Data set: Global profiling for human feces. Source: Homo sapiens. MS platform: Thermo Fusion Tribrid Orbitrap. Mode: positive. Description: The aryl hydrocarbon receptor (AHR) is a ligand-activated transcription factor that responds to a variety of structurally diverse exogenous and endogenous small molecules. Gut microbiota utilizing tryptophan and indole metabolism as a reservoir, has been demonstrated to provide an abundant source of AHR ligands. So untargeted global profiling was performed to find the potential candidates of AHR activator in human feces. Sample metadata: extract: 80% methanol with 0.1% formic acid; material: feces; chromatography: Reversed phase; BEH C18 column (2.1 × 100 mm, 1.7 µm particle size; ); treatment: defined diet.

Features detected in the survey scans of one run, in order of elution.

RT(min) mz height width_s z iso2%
7.84 488.2869 1.9e5 8 - -
7.84 239.1278 1.4e5 6 - -
7.84 329.2321 9.6e4 13 - -
7.86 445.2881 6.7e5 6 2 -
7.86 436.7749 6.5e5 6 2 -
7.88 526.3329 2.1e6 5 2 -
7.88 487.2990 1.0e6 5 2 -
7.88 478.7855 9.1e5 5 2 -
7.88 271.1077 3.6e5 5 - -
7.88 459.2378 2.8e5 5 - -
7.88 311.2216 1.5e5 10 - -
7.88 225.1023 1.3e5 5 - -
7.88 347.2427 1.1e5 7 - -
7.88 265.1072 9.5e4 5 - -
7.90 650.3962 1.7e6 8 2 -
7.90 641.8829 1.3e6 8 2 -
7.90 633.3696 1.0e6 7 2 -
7.90 237.1849 5.3e5 8 - -
7.90 652.8739 1.7e5 7 2 -
7.90 422.5818 1.4e5 8 - -
7.92 136.0217 2.3e5 13 - -
7.92 433.9328 1.1e5 6 - -
7.92 287.1390 9.5e4 10 - -
7.94 553.3327 2.1e6 5 2 -
7.94 480.8012 2.1e6 4 2 -
7.94 470.2650 1.2e6 6 1 -
7.94 572.8368 4.3e5 4 - -
7.94 472.7896 4.1e5 5 - -
7.96 531.3251 1.6e6 5 2 -
7.96 522.8119 1.3e6 5 2 -
7.96 514.2986 6.0e5 5 2 -
7.96 357.1808 1.5e5 7 - -
7.96 428.2571 1.2e5 7 3 -
7.98 168.1020 1.4e6 7 1 -
7.98 293.1859 1.2e6 6 1 -
7.98 108.0810 1.1e6 7 - -
7.98 275.1754 1.1e6 6 1 -
7.98 150.0915 1.0e6 7 - -
7.98 196.0968 1.0e6 7 - -
7.98 136.0758 7.3e5 7 - -
7.98 263.1278 7.0e5 6 - -
7.98 343.1627 5.8e5 7 1 -
7.98 641.3548 5.2e5 4 - -
7.98 178.0863 4.5e5 6 - -
7.98 200.5808 2.7e5 6 - -
7.98 322.1784 2.3e5 5 - -
7.98 189.0729 2.1e5 6 - -
7.98 203.1067 2.0e5 9 - -
7.98 474.2909 1.6e5 5 - -
7.98 261.1597 1.6e5 6 - -
7.98 317.1495 1.4e5 7 - -
7.98 175.0754 1.2e5 8 - -
7.98 245.1173 9.6e4 6 - -
8.00 359.1367 1.5e5 6 - -
8.00 267.1227 1.4e5 8 - -
8.00 180.0675 1.2e5 5 - -
8.00 450.2603 9.4e4 6 - -
8.02 539.8327 1.4e6 5 2 -
8.02 548.3460 1.4e6 5 1 -
8.02 672.4093 1.4e6 7 2 -
8.02 663.8960 1.3e6 7 2 -
8.02 655.3827 8.7e5 8 2 -
8.02 442.9327 6.9e5 7 3 -
8.02 509.3120 6.8e5 6 2 -
8.02 437.2573 6.5e5 7 3 -
8.02 458.7880 5.6e5 5 - -
8.02 500.7986 5.5e5 6 2 -
8.02 467.3013 5.4e5 5 - -
8.02 448.6083 4.9e5 8 3 -
8.02 454.2838 2.1e5 7 3 -
8.02 420.2281 1.8e5 7 - -
8.02 674.8870 1.4e5 6 2 -
8.04 447.2741 4.4e5 5 1 -
8.04 264.1594 2.4e5 5 - -
8.04 371.2216 1.1e5 5 - -
8.04 301.1797 9.7e4 9 - -
8.06 583.8589 2.1e6 5 2 -
8.06 575.3456 1.1e6 5 2 -
8.06 157.1224 5.5e5 7 - -
8.06 429.2635 5.3e5 8 1 -
8.06 361.2009 3.8e5 6 1 -
8.06 273.1849 3.6e5 5 - -
8.06 343.1903 3.0e5 5 - -
8.06 303.1592 2.6e5 6 - -
8.06 379.2114 2.4e5 5 - -
8.06 341.2474 2.2e5 5 - -
8.06 411.2530 2.2e5 5 - -
8.06 594.8499 1.9e5 5 - -
8.06 111.1170 1.8e5 7 - -
8.08 511.3276 9.0e5 5 2 -
8.08 502.8142 7.7e5 4 2 -
8.08 553.3379 7.1e5 6 2 -
8.08 544.8249 6.4e5 5 2 -
8.08 309.0869 5.5e5 5 1 -
8.08 494.3008 3.4e5 4 - -
8.08 536.3116 3.4e5 4 2 -
8.08 253.1798 1.6e5 5 - -
8.10 139.1119 1.0e6 9 1 -
8.10 130.0653 6.6e5 6 1 -
8.10 185.1172 6.4e5 6 - -
8.10 190.0863 6.3e5 6 - -
8.10 121.1013 4.3e5 7 - -
8.10 677.3959 3.6e5 7 2 -
8.12 457.6081 1.6e6 7 3 -
8.12 463.2836 1.2e6 7 3 -
8.12 451.9326 1.1e6 7 3 -
8.12 694.4225 6.7e5 7 2 -
8.12 468.9592 6.4e5 7 3 -
8.12 685.9092 4.9e5 7 2 -
8.12 319.1651 3.1e5 7 - -
8.12 203.1278 2.0e5 5 - -
8.12 325.1756 2.0e5 5 - -
8.12 464.9356 1.7e5 6 3 -
8.12 470.6109 1.2e5 6 - -
8.12 496.3038 1.2e5 12 - -
8.14 570.3591 5.2e5 5 - -
8.14 239.1390 1.5e5 7 - -
8.14 214.1438 1.3e5 43 - -
8.16 591.3179 2.5e5 6 - -
8.16 489.3142 2.2e5 5 - -
8.16 480.8010 1.8e5 5 - -
8.16 347.1600 1.1e5 5 - -
8.16 335.1964 1.0e5 5 - -
8.18 614.3853 5.5e5 5 2 -
8.18 605.8720 5.0e5 5 2 -
8.18 256.0968 1.2e5 6 - -
8.20 463.2691 1.6e6 5 1 -
8.20 427.2479 1.0e6 5 1 -
8.20 409.2374 3.9e5 5 - -
8.20 385.2009 3.5e5 5 - -
8.20 301.1434 3.0e5 5 - -
8.20 367.1904 1.2e5 5 - -
8.20 399.2530 1.1e5 4 - -
8.22 597.3557 2.1e6 11 1 2
8.22 472.2835 1.7e6 8 3 -
8.22 466.6081 1.4e6 8 3 -
8.22 477.9591 1.3e6 8 3 -
8.22 483.6346 7.8e5 10 3 -
8.22 716.4358 2.5e5 8 2 -
8.22 566.8379 2.0e5 5 - -
8.22 707.9226 1.9e5 10 2 -
8.22 479.6109 1.7e5 8 3 -
8.22 699.4092 1.5e5 8 2 -
8.24 175.1482 2.3e5 9 - -
8.24 595.3206 1.6e5 11 - -
8.24 485.2863 1.5e5 10 3 -
8.24 193.1587 1.2e5 11 - -
8.26 285.1848 9.1e5 6 1 -
8.26 317.1516 2.9e5 9 2 -
8.26 592.3725 2.0e5 5 - -
8.26 303.1954 1.6e5 6 - -
8.28 431.2791 1.2e6 5 1 -
8.28 449.2897 6.5e5 5 1 -
8.28 467.3003 4.2e5 5 - -
8.28 424.6011 2.5e5 5 - -
8.28 413.2685 2.3e5 5 - -
8.28 373.2737 1.9e5 5 - -
8.28 355.2630 9.9e4 7 - -
8.28 275.1754 9.9e4 10 - -
8.30 481.6179 1.6e6 7 3 -
8.30 499.9618 3.1e5 7 3 -
8.30 340.1754 2.8e5 6 - -
8.30 494.2861 2.5e5 6 3 -
8.30 511.3272 1.7e5 5 - -
8.30 721.4223 1.2e5 5 - -
8.30 325.1752 1.1e5 7 - -
8.30 263.1279 9.9e4 11 - -
8.32 498.3088 1.8e6 7 3 -
8.32 472.2443 1.1e6 6 1 -
8.32 177.1638 2.9e5 10 - -
8.32 738.4491 2.3e5 7 2 -
8.32 133.0650 1.8e5 41 - -
8.32 729.9356 1.4e5 6 2 -
8.32 488.6110 1.4e5 7 - -
8.32 205.1223 1.1e5 12 - -
8.34 375.2530 1.8e6 6 1 -
8.34 126.0915 1.4e6 32 1 -
8.34 463.2692 1.2e6 7 - -
8.34 315.2319 8.3e5 6 1 -
8.34 387.2166 7.4e5 6 1 -
8.34 405.2272 5.8e5 6 1 -
8.34 357.2424 4.2e5 6 - -
8.34 369.2060 4.2e5 9 1 -
8.34 385.2374 4.0e5 6 - -
8.34 403.2479 4.0e5 6 1 -
8.34 301.1434 3.7e5 6 - -
8.34 105.0701 3.6e5 53 - -
8.34 409.2375 3.0e5 7 - -
8.34 327.1955 2.7e5 6 - -
8.34 339.2319 2.3e5 6 - -
8.34 503.2618 1.8e5 10 - -
8.34 345.2060 1.8e5 6 - -
8.34 280.6301 1.7e5 6 - -
8.34 233.1536 1.6e5 14 - -
8.34 309.1850 1.6e5 7 - -
8.34 367.2268 1.5e5 6 - -
8.34 159.1169 1.4e5 12 - -
8.34 187.1481 1.2e5 6 - -
8.34 297.1850 1.1e5 6 - -
8.34 303.1592 1.0e5 6 - -
8.34 341.2113 9.3e4 6 - -
8.34 323.2005 9.2e4 7 - -
8.38 360.1839 3.0e5 5 - -
8.38 433.6012 2.1e5 6 - -
8.38 439.2767 1.7e5 5 - -
8.38 444.9522 9.5e4 5 - -
8.40 512.9855 1.7e6 9 3 -
8.40 145.1013 5.1e5 7 - -
8.40 163.0754 4.5e5 6 - -
8.40 514.6374 3.2e5 9 3 -
8.40 259.0940 2.8e5 5 - -
8.40 508.9618 2.3e5 9 3 -
8.40 117.0701 1.7e5 9 - -
8.40 173.0961 1.5e5 6 - -
8.40 147.0386 1.3e5 7 - -
8.40 291.0314 1.3e5 6 - -
8.40 514.2841 1.2e5 7 3 -
8.40 503.2862 1.1e5 6 3 -
8.42 429.2634 1.9e6 6 1 -
8.42 411.2529 1.1e6 6 1 -
8.42 500.3218 4.1e5 4 - -
8.42 483.2952 2.5e5 5 - -
8.42 165.1275 1.7e5 10 - -
8.42 401.2686 1.4e5 6 - -
8.42 482.3112 1.1e5 5 - -
8.42 389.2321 9.4e4 5 - -
8.45 302.1511 9.8e4 5 - -
8.45 508.6082 9.2e4 6 3 -
8.47 593.3336 7.4e5 6 1 -
8.47 461.2534 1.2e5 5 - -
8.47 385.2010 1.0e5 5 - -
8.47 479.2643 1.0e5 5 - -
8.49 221.1536 2.5e5 23 - -
8.49 263.1755 1.0e5 5 - -
8.51 353.1496 2.6e5 6 - -
8.51 523.6372 2.5e5 9 3 -
8.51 517.9620 1.3e5 5 3 -
8.51 415.2538 1.2e5 36 - -
8.53 313.1757 4.7e5 6 - -
8.53 529.3126 3.7e5 7 3 -
8.53 528.9594 1.6e5 7 3 -
8.53 401.2071 1.4e5 6 - -
8.55 277.2163 1.0e5 11 - -
8.57 431.2793 6.0e5 6 1 -
8.57 361.2738 5.2e5 5 - -
8.57 433.2949 4.1e5 5 - -
8.57 543.9881 3.5e5 8 3 -
8.57 449.2899 3.4e5 6 - -
8.57 415.2843 2.7e5 5 - -
8.57 373.2374 2.6e5 5 - -
8.57 294.1537 2.4e5 5 - -
8.57 538.3125 2.1e5 8 3 -
8.57 391.2480 2.0e5 5 - -
8.57 403.1864 1.5e5 7 - -
8.57 301.2526 1.2e5 5 - -
8.57 459.2801 1.2e5 40 - -
8.57 543.6348 1.0e5 12 3 -
8.57 313.2163 9.9e4 6 - -
8.59 525.3098 1.9e6 8 3 -
8.59 237.1485 2.8e5 8 - -
8.59 255.1591 1.7e5 7 - -
8.59 209.1536 1.5e5 23 - -
8.59 219.1380 1.3e5 11 - -
8.59 532.6374 1.0e5 6 - -
8.59 173.1325 1.0e5 29 - -
8.61 430.2258 3.5e5 6 - -
8.63 239.1642 1.3e5 22 - -
8.65 481.2796 1.3e6 7 1 -
8.65 375.2530 3.0e5 7 - -
8.65 315.2319 1.6e5 8 - -
8.65 373.2737 1.4e5 12 - -
8.65 195.1229 1.0e5 116 - -
8.65 405.2271 9.7e4 7 - -
8.65 607.3130 9.7e4 9 - -
8.67 539.9852 1.8e6 8 3 -
8.67 558.6635 4.0e5 8 3 -
8.67 552.9880 2.0e5 7 3 -
8.67 193.1587 1.4e5 12 - -
8.67 331.1903 1.3e5 5 - -
8.67 387.2166 1.2e5 7 - -
8.67 558.3104 1.0e5 6 - -
8.69 429.2636 2.7e5 7 1 -
8.69 334.2011 1.2e5 5 - -
8.71 470.2286 5.2e5 6 1 -
8.71 447.2741 3.3e5 7 1 -
8.71 411.2530 1.5e5 7 - -
8.73 254.1387 1.5e6 8 1 -
8.73 179.1795 4.4e5 9 1 -
8.73 123.1170 4.1e5 11 - -
8.73 109.1014 3.9e5 14 - -
8.73 273.1598 1.8e5 6 - -
8.73 212.1645 1.5e5 5 - -
8.73 354.2024 1.4e5 9 - -
8.73 137.1326 1.4e5 9 - -
8.73 239.1390 1.1e5 11 - -
8.73 347.1965 1.1e5 6 - -
8.74 571.6874 2.0e6 7 3 -
8.74 560.3362 1.9e6 7 3 -
8.74 566.0118 1.6e6 7 3 -
8.74 554.6607 1.5e6 7 3 -
8.74 219.1016 4.5e5 8 - -
8.74 474.2600 4.0e5 6 1 -
8.74 191.1067 3.4e5 9 - -
8.74 573.3390 3.2e5 6 3 -
8.74 567.6635 1.3e5 8 3 -
8.76 237.1598 4.1e5 7 - -
8.76 487.2440 1.9e5 6 - -
8.78 349.2011 1.7e5 5 - -
8.82 586.3628 1.5e6 8 3 -
8.82 575.0118 1.2e6 8 3 -
8.82 580.6873 1.1e6 8 3 -
8.82 569.3363 8.2e5 8 3 -
8.82 255.1492 2.4e5 12 - -
8.84 588.0145 1.9e5 8 3 -
8.84 343.1540 1.6e5 8 - -
8.84 591.3180 1.3e5 8 1 -
8.84 465.2848 1.2e5 3 - -
8.86 470.2287 2.8e5 6 - -
8.88 269.1172 1.2e6 6 1 -
8.88 430.2259 2.9e5 7 - -
8.88 467.3005 2.6e5 8 1 -
8.88 304.1544 1.3e5 5 - -
8.90 601.0381 1.2e6 9 3 -
8.90 595.3625 8.3e5 8 3 -
8.90 589.6871 6.7e5 8 3 -
8.90 584.0115 4.8e5 8 3 -
8.90 259.1441 1.8e5 8 - -
8.90 373.2737 1.4e5 5 - -
8.90 602.6901 1.4e5 7 3 -
8.90 202.1227 9.5e4 5 - -
8.92 303.1955 5.0e5 7 - -
8.92 248.1281 2.3e5 7 - -
8.92 285.1849 2.0e5 8 - -
8.92 257.1900 1.9e5 6 - -
8.92 237.1485 1.9e5 9 - -
8.92 255.1591 1.3e5 10 - -
8.96 305.1496 9.4e4 5 - -
8.98 615.7137 7.7e5 8 3 -
8.98 610.0381 5.1e5 8 3 -
8.98 598.6871 4.0e5 7 3 -
8.98 271.1441 2.2e5 7 - -
8.98 430.2702 1.3e5 13 - -
8.98 487.2077 1.1e5 5 - -
8.98 357.1908 9.6e4 7 - -
9.00 211.1329 2.1e6 6 1 2
9.00 229.1435 2.1e6 6 1 -
9.00 472.2443 8.8e5 5 1 -
9.00 147.1170 7.1e5 6 - -
9.00 165.1275 5.7e5 6 1 -
9.00 604.3626 5.2e5 8 3 -
9.00 193.1223 4.5e5 7 - -
9.00 251.1252 3.5e5 6 - -
9.00 137.0599 2.8e5 10 - -
9.00 253.1434 2.5e5 6 - -
9.00 175.1118 2.5e5 7 - -
9.00 432.2416 2.4e5 7 - -
9.00 448.2807 2.0e5 10 1 -
9.00 235.1329 1.1e5 9 - -
9.02 329.1748 1.6e5 6 - -
9.02 274.1438 1.3e5 6 - -
9.03 624.7137 2.9e5 8 3 -
9.03 613.3627 1.8e5 9 3 -
9.05 630.3892 3.7e5 17 3 -
9.05 619.0381 2.7e5 9 3 -
9.07 430.2260 1.8e5 8 - -
9.07 477.2485 1.3e5 6 - -
9.09 312.1230 1.0e6 6 1 -
9.09 206.0812 1.6e5 6 - -
9.11 639.3892 1.9e5 6 3 -
9.13 463.2691 3.9e5 6 1 -
9.13 607.3130 3.6e5 16 1 -
9.13 645.0646 2.8e5 6 3 -
9.13 633.7135 2.0e5 6 3 -
9.13 181.1224 1.3e5 36 - -
9.15 628.0380 1.0e5 16 3 -
9.21 609.3291 2.2e5 11 1 -
9.21 269.1172 2.0e5 8 - -
9.21 659.7400 1.2e5 11 3 -
9.23 355.2631 3.6e5 6 1 -
9.23 484.2444 1.2e5 6 - -
9.23 333.2060 9.6e4 10 - -
9.25 276.1594 6.1e5 6 1 -
9.25 373.2737 3.3e5 6 1 -
9.27 467.3005 1.7e6 5 1 -
9.27 449.2902 2.0e5 5 - -
9.27 413.2686 9.4e4 4 - -
9.29 182.1176 4.1e5 8 - -
9.29 299.1278 2.4e5 6 - -
9.29 199.1329 2.2e5 6 - -
9.29 122.0966 1.5e5 8 - -
9.29 153.1275 1.4e5 7 - -
9.29 281.1173 1.3e5 6 - -
9.29 288.1594 1.2e5 5 - -
9.29 329.1835 1.2e5 6 - -
9.29 247.1804 1.0e5 6 - -
9.35 446.2651 2.1e5 12 1 -
9.36 229.1435 2.6e5 10 1 -
9.38 432.2416 3.8e5 8 1 -
9.38 397.2123 1.2e5 8 - -
9.38 502.2550 1.2e5 5 - -
